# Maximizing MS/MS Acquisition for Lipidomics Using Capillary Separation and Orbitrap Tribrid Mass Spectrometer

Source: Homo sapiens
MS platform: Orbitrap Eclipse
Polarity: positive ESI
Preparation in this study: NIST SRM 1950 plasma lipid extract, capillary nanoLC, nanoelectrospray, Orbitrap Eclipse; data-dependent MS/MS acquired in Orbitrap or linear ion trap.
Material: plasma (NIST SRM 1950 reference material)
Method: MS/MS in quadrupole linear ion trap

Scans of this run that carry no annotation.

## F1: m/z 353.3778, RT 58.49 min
71.027 : 527
81.006 : 144
83.006 : 397
85.001 : 372
97.058 : 308
99.037 : 1000
100.068 : 289
101.088 : 214
111.011 : 295
135.163 : 291
139.069 : 244
143.016 : 190
147.189 : 231
149.061 : 205
151.141 : 170
179.021 : 152
297.349 : 149
311.103 : 176

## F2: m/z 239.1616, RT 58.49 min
54.914 : 101
58.984 : 97
73.017 : 164
80.021 : 79
90.990 : 376
92.001 : 187
94.919 : 96
98.983 : 81
105.093 : 227
112.065 : 100
119.162 : 136
153.084 : 81
194.022 : 105
198.131 : 92
199.013 : 80
204.062 : 105
212.231 : 90
222.127 : 1000

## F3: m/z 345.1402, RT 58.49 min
57.007 : 432
84.889 : 620
90.964 : 413
98.972 : 413
107.939 : 979
109.109 : 1000
123.038 : 609
128.993 : 415
137.127 : 763
149.139 : 445
174.999 : 438
188.855 : 558
224.167 : 731
231.055 : 468
241.018 : 402
261.116 : 414
311.240 : 583
329.329 : 618

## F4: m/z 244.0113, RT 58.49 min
56.927 : 448
93.003 : 577
100.061 : 435
106.970 : 721
108.926 : 427
111.006 : 522
115.941 : 443
118.975 : 454
121.023 : 622
146.912 : 431
149.137 : 639
161.161 : 471
163.127 : 499
177.109 : 438
187.075 : 666
189.897 : 423
219.095 : 680
223.958 : 1000

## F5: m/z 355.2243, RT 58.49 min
57.021 : 67
72.954 : 693
91.095 : 537
266.972 : 32
268.963 : 178
285.018 : 1000

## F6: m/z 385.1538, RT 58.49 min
72.894 : 173
91.067 : 261
148.979 : 356
167.006 : 200
221.064 : 206
223.097 : 437
224.947 : 474
226.010 : 276
227.077 : 1000
229.103 : 141
239.167 : 214
240.134 : 115
241.113 : 371
245.980 : 119
297.039 : 216
297.966 : 140
300.831 : 124
301.184 : 126

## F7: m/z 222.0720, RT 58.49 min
72.963 : 962
73.993 : 447
74.999 : 43
87.119 : 43
91.042 : 1000
91.946 : 415
96.067 : 39
123.116 : 39
134.100 : 36
138.082 : 34
162.106 : 50
194.081 : 31
203.811 : 37
204.124 : 391
222.069 : 754

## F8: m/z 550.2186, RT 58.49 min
149.029 : 529
167.017 : 321
221.168 : 508
221.983 : 498
223.009 : 993
224.020 : 500
224.967 : 659
226.109 : 455
227.153 : 552
239.060 : 1000
240.021 : 695
241.044 : 816
242.035 : 656
296.081 : 637
297.206 : 370
300.194 : 330
301.850 : 328
370.061 : 370

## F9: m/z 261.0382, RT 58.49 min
54.918 : 404
56.975 : 347
107.037 : 414
108.908 : 314
110.115 : 238
113.001 : 278
120.933 : 313
147.037 : 354
149.010 : 1000
159.099 : 434
159.850 : 770
163.090 : 303
203.057 : 266
205.073 : 267
215.037 : 244
216.051 : 788
219.056 : 810
243.268 : 464

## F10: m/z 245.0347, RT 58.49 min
55.028 : 293
83.025 : 215
84.025 : 157
86.039 : 142
95.018 : 100
99.033 : 314
114.056 : 157
133.115 : 109
144.887 : 659
160.964 : 724
162.957 : 1000
178.953 : 146
189.189 : 102
203.868 : 112
204.207 : 138
217.004 : 553
219.098 : 126
221.944 : 383

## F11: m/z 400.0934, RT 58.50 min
54.944 : 491
56.954 : 634
58.023 : 288
82.988 : 631
83.963 : 252
88.113 : 896
111.003 : 576
129.010 : 885
130.097 : 226
144.122 : 224
147.019 : 366
199.165 : 868
200.013 : 637
214.982 : 582
258.906 : 1000
277.151 : 334
280.840 : 224
383.248 : 315

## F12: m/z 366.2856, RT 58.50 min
56.905 : 1000
58.959 : 673
88.058 : 130
98.884 : 239
101.000 : 946
109.079 : 88
117.026 : 160
156.919 : 326
159.060 : 78
184.094 : 186
189.869 : 96
197.021 : 100
199.220 : 100
204.165 : 81
221.172 : 100
242.821 : 104
260.964 : 78
265.868 : 99

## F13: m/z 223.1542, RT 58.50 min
72.958 : 235
74.001 : 35
75.032 : 96
90.968 : 192
92.033 : 32
93.086 : 119
148.964 : 1000
177.091 : 59
205.056 : 42
209.040 : 78

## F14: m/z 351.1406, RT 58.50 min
58.898 : 127
101.049 : 780
134.915 : 61
145.011 : 74
148.823 : 95
151.117 : 77
158.923 : 63
171.224 : 63
217.999 : 75
228.070 : 1000
234.923 : 79
239.142 : 125
246.115 : 125
249.274 : 64
275.257 : 79
277.074 : 71
305.170 : 60
333.272 : 144

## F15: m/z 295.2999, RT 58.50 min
72.996 : 212
91.062 : 242
225.073 : 1000
226.997 : 170

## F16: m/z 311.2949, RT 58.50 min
57.037 : 38
73.066 : 158
90.984 : 152
221.082 : 697
225.073 : 427
226.945 : 60
238.971 : 1000

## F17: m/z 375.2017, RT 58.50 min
85.906 : 211
90.980 : 500
98.985 : 1000
125.136 : 153
143.017 : 233
160.978 : 193
188.951 : 191
213.180 : 177
214.217 : 264
221.263 : 137
224.162 : 140
233.877 : 160
254.105 : 267
259.044 : 215
284.951 : 274
289.140 : 295
356.816 : 272
357.350 : 179

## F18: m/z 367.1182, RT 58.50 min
59.058 : 132
84.930 : 96
86.988 : 34
101.083 : 1000
141.985 : 60
144.872 : 35
192.878 : 57
226.125 : 33
227.047 : 73
228.111 : 31
244.058 : 50
245.006 : 150
333.410 : 51

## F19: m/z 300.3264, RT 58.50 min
54.961 : 231
56.909 : 1000
71.006 : 290
84.984 : 283
86.113 : 344
122.988 : 198
125.124 : 284
133.081 : 340
143.066 : 247
149.004 : 185
176.926 : 212
188.058 : 255
200.040 : 195
265.144 : 255
270.078 : 185
281.922 : 294
282.268 : 253
283.254 : 308

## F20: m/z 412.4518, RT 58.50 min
56.912 : 229
58.974 : 360
70.952 : 139
83.017 : 359
85.017 : 103
86.966 : 290
100.019 : 1000
100.892 : 104
136.110 : 97
143.065 : 144
191.025 : 106
196.099 : 107
210.185 : 419
298.351 : 126
301.185 : 121
326.172 : 321
376.974 : 180
388.961 : 143

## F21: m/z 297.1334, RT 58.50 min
57.072 : 169
69.029 : 102
72.957 : 436
74.002 : 154
75.095 : 130
87.017 : 167
89.022 : 110
91.071 : 144
98.122 : 99
98.942 : 112
225.082 : 99
226.054 : 183
227.033 : 645
227.943 : 1000
230.160 : 103
253.949 : 140
281.212 : 99
281.822 : 211

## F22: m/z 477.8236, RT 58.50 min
149.934 : 191
222.013 : 367
222.926 : 174
223.983 : 456
224.964 : 223
227.102 : 181
227.950 : 224
229.160 : 177
238.897 : 316
240.068 : 304
240.964 : 353
296.200 : 221
298.020 : 317
301.969 : 404
369.995 : 193
372.124 : 1000
411.150 : 219
440.761 : 173

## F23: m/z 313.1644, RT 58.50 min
55.008 : 665
56.971 : 40
81.069 : 351
91.061 : 1000
91.973 : 571
99.090 : 74
149.000 : 433
149.976 : 326
225.082 : 762

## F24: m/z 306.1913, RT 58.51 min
56.912 : 133
58.927 : 124
69.043 : 75
95.083 : 104
99.010 : 262
99.880 : 122
120.965 : 1000
134.968 : 108
137.137 : 104
149.005 : 268
163.060 : 91
173.147 : 170
179.020 : 76
212.978 : 234
232.972 : 80
248.767 : 74
271.257 : 111
288.861 : 132

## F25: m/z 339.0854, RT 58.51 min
56.955 : 1000
72.998 : 332
82.977 : 558
97.044 : 499
101.978 : 256
112.865 : 345
120.990 : 298
137.039 : 377
137.976 : 322
169.009 : 270
205.132 : 399
209.249 : 246
226.944 : 237
229.041 : 497
247.183 : 226
257.163 : 292
269.305 : 289
278.923 : 218

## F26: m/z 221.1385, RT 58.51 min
73.033 : 988
75.017 : 45
90.996 : 1000
95.026 : 33
137.084 : 37

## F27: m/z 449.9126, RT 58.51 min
73.017 : 75
91.073 : 134
99.022 : 1000
208.866 : 413
210.951 : 423
241.092 : 94
250.201 : 146
257.126 : 99
283.836 : 78
319.746 : 138
320.735 : 160
323.111 : 165
354.814 : 129
355.205 : 328
395.897 : 108
414.943 : 101
432.026 : 86
433.295 : 378

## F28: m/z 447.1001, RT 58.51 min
56.965 : 129
71.046 : 180
73.002 : 154
85.057 : 173
91.031 : 183
93.002 : 49
99.077 : 173
100.012 : 59
148.936 : 771
167.016 : 178
169.056 : 56
222.966 : 63
224.943 : 87
327.063 : 65
343.044 : 205
359.121 : 252
360.985 : 1000
431.126 : 51

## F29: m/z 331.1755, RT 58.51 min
57.042 : 73
90.926 : 72
97.019 : 78
98.956 : 491
100.101 : 78
105.085 : 101
109.139 : 78
111.136 : 88
112.966 : 206
129.062 : 67
139.021 : 68
148.985 : 1000
178.844 : 76
215.920 : 92
222.947 : 163
224.968 : 180
271.223 : 111
297.059 : 80

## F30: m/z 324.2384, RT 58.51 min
56.941 : 759
58.913 : 845
68.986 : 238
87.022 : 238
101.116 : 639
115.063 : 1000
121.036 : 267
170.975 : 336
193.033 : 191
239.904 : 207
240.236 : 198
242.997 : 243
254.852 : 238
279.024 : 312
281.843 : 361
282.283 : 402
292.345 : 183
296.056 : 193
